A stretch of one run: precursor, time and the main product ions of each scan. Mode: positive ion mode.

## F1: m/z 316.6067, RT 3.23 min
[
98.9755  53,
105.0342  41,
110.9750  25,
116.9854  20,
128.9861  27,
131.0864  12,
132.0777  23,
134.9958  14,
146.9965  19,
149.0605  100,
150.0656  11,
159.0808  32,
167.0706  50,
177.0090  15,
181.0512  14,
185.1173  17,
187.0763  26,
189.0093  13,
189.0934  13,
214.0145  13,
219.1020  17,
225.0818  22,
231.1017  12,
232.0271  15,
243.0920  16,
249.1126  56,
267.0941  11,
285.1028  15
]

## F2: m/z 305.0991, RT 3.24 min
[
98.9756  11,
107.0858  14,
110.9744  10,
115.0765  18,
119.0856  45,
121.0997  9,
136.0756  11,
143.0844  10,
159.0807  15,
159.1177  100,
160.1189  18,
161.1358  16,
162.0905  10,
163.0876  11,
163.1132  15,
167.0699  24,
175.1492  9,
181.0521  13,
187.0747  13,
203.1436  28,
229.0772  16,
247.0869  33,
249.1124  18,
253.0724  9,
271.0825  17,
286.1089  10,
289.1474  9,
303.1758  9
]

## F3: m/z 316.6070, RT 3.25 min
[
98.9755  62,
105.0339  39,
110.9759  28,
116.9869  29,
128.9859  25,
129.0701  15,
131.0853  16,
134.9968  13,
146.9968  19,
149.0604  100,
159.0820  34,
167.0708  59,
170.9964  14,
177.0064  14,
181.0500  15,
181.0869  11,
187.0764  46,
189.0925  13,
204.0804  18,
205.0854  12,
209.0485  16,
214.0163  17,
219.1030  24,
229.0390  16,
231.1016  14,
232.0256  18,
249.1138  76,
250.1169  13
]

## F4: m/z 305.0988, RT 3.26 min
[
98.9757  19,
107.0854  16,
110.9752  13,
115.0757  32,
119.0862  48,
121.1024  22,
128.9886  12,
136.0762  23,
159.0855  17,
159.1171  100,
160.1217  14,
161.1286  13,
162.0928  22,
163.0921  11,
163.1115  23,
164.0716  13,
167.0702  30,
181.0494  23,
182.0531  12,
187.0743  16,
189.0953  10,
203.1441  38,
221.1527  12,
229.0780  17,
247.0883  21,
249.1136  19,
289.1481  11,
290.2109  31
]

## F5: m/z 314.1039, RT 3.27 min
[
98.9755  32,
105.0338  42,
107.0490  8,
110.9752  9,
116.9859  15,
128.9859  14,
129.0696  9,
131.0851  7,
146.9971  10,
149.0607  100,
150.0634  11,
151.0401  6,
159.0817  18,
167.0710  32,
175.0758  6,
181.0512  12,
181.0873  7,
187.0767  21,
189.0927  9,
204.0802  8,
209.0480  8,
219.1046  10,
229.0426  7,
231.1055  9,
232.0258  12,
249.1137  38,
294.1894  14,
312.2041  16
]

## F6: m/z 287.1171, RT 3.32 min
[
98.9761  43,
109.1017  38,
110.9763  26,
116.9862  18,
123.0816  36,
135.1165  19,
137.0989  20,
146.9968  18,
152.1317  23,
158.9967  25,
165.1390  43,
181.1354  47,
189.0095  19,
193.1358  46,
193.1604  26,
200.0461  17,
201.0093  28,
207.0579  17,
211.1452  24,
215.0240  18,
215.1295  17,
219.0198  75,
221.1277  18,
237.0300  100,
255.0401  17,
257.0986  34,
279.0414  52,
285.1328  38
]

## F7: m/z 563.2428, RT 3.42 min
[
227.0606  3,
245.0718  13,
263.0825  22,
264.0861  3,
301.0990  39,
302.1021  5,
319.1093  100,
320.1124  14,
321.1134  3,
563.2418  7
]

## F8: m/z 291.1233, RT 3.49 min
[
93.0687  7,
120.0825  6,
124.1111  5,
132.0814  22,
134.0979  11,
137.0969  5,
152.1072  28,
160.0775  32,
161.0843  6,
162.0960  5,
165.1398  8,
170.1188  98,
171.0346  5,
171.1218  8,
178.0876  78,
179.0907  8,
183.1137  27,
189.0477  9,
209.0491  6,
227.0614  22,
229.0987  5,
245.0713  51,
246.0776  6,
263.0830  33,
273.1628  6,
274.1843  7,
276.2020  6,
291.1233  100
]

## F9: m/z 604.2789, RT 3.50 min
[
227.0614  8,
245.0724  28,
246.0756  2,
263.0831  57,
264.0867  6,
281.0938  4,
415.1689  100,
416.1723  19,
417.1735  4,
433.1794  5
]

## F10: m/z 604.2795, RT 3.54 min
[
227.0615  8,
245.0725  31,
246.0755  3,
263.0832  65,
264.0867  6,
281.0935  4,
415.1693  100,
416.1726  19,
417.1739  4,
433.1801  5
]

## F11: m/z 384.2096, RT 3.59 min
[
89.0612  19,
107.0502  22,
133.0869  12,
158.9983  6,
170.1186  5,
177.0088  6,
177.1130  9,
181.0501  6,
207.0347  5,
207.0557  5,
233.0746  5,
251.0838  8,
257.1306  7,
258.1395  100,
259.1420  19,
277.0992  6,
291.0931  6,
292.1581  7,
292.1941  5,
318.1754  5,
320.1520  9,
359.6873  6,
365.2461  6,
366.1962  6,
381.2007  8,
381.7022  17,
382.2026  10,
384.2095  72
]

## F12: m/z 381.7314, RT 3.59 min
[
89.0604  17,
98.9767  8,
107.0498  38,
133.0871  17,
158.9984  12,
177.0088  12,
177.1140  8,
185.0481  5,
207.0372  6,
207.0536  7,
218.1009  6,
225.0437  9,
233.0714  5,
240.1124  6,
251.0822  9,
257.1315  8,
258.1391  100,
259.1416  10,
268.0999  11,
277.1021  11,
291.0932  14,
292.1550  5,
320.1541  8,
321.1295  7,
359.1888  10,
365.2484  5,
379.1797  5,
379.2220  8
]

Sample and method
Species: Homo sapiens
MS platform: impact
Preparation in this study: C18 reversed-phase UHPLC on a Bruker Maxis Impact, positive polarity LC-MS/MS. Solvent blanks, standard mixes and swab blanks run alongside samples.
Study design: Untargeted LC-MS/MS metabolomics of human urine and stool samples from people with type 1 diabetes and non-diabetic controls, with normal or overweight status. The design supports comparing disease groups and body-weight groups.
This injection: material: Urine; method: C18 RP-UHPLC, positive mode, Bruker Maxis Impact
Title: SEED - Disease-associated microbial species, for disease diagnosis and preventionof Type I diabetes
